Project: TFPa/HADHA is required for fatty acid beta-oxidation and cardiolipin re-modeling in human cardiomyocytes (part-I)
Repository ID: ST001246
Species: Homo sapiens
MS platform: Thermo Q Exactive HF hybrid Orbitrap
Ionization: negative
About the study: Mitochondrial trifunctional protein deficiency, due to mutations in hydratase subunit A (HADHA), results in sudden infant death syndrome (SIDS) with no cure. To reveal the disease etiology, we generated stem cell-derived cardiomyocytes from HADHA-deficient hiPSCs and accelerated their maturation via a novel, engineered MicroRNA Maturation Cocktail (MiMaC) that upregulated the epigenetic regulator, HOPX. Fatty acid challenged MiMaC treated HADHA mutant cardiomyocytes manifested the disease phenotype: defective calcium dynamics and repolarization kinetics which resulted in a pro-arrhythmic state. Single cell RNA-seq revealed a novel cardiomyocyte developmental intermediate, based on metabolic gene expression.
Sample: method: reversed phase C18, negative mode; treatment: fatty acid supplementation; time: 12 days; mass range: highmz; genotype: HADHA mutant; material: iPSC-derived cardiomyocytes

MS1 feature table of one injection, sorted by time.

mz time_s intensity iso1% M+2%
1211.7490 376 4.4e4 61 38
1595.2289 376 4.2e4 23 -
1601.2594 376 3.0e4 - -
1584.2517 376 2.9e4 81 -
1569.2165 376 2.9e4 - -
1612.2620 376 2.2e4 40 -
1361.8675 377 3.3e4 83 -
1557.1351 377 9.9e4 - -
1590.1062 377 3.0e4 83 -
1543.1696 377 2.7e4 - -
1609.2660 377 1.4e5 98 57
1572.1328 377 1.2e5 99 -
1596.1299 377 8.8e4 95 93
1371.1368 377 6.7e4 53 20
1571.1232 377 2.2e4 - -
1602.2243 378 1.2e5 97 58
1621.1397 378 3.2e4 - -
1638.1044 378 3.0e4 95 -
1370.1319 378 7.4e4 - -
1662.1407 378 7.3e4 110 79
1537.1623 378 6.2e4 - -
1396.1475 378 4.6e4 84 44
1624.1872 378 4.3e4 - -
1626.1902 378 4.1e4 68 -
1648.1219 378 3.5e4 104 -
1513.1380 378 3.2e4 72 -
1642.1284 378 3.0e4 135 78
1644.2413 379 7.8e4 112 -
1479.9791 379 2.9e4 - -
1425.1127 379 1.3e5 101 53
1656.1287 379 9.4e4 80 43
1591.2503 379 5.4e4 76 -
1564.1730 379 4.9e4 - -
1557.9177 379 4.8e4 - -
1558.3963 379 4.7e4 119 63
1559.3516 379 4.5e4 - -
1503.0836 379 3.8e4 - -
1620.1397 379 3.6e4 - -
1453.0607 379 3.5e4 83 -
1302.9219 379 2.9e4 82 37
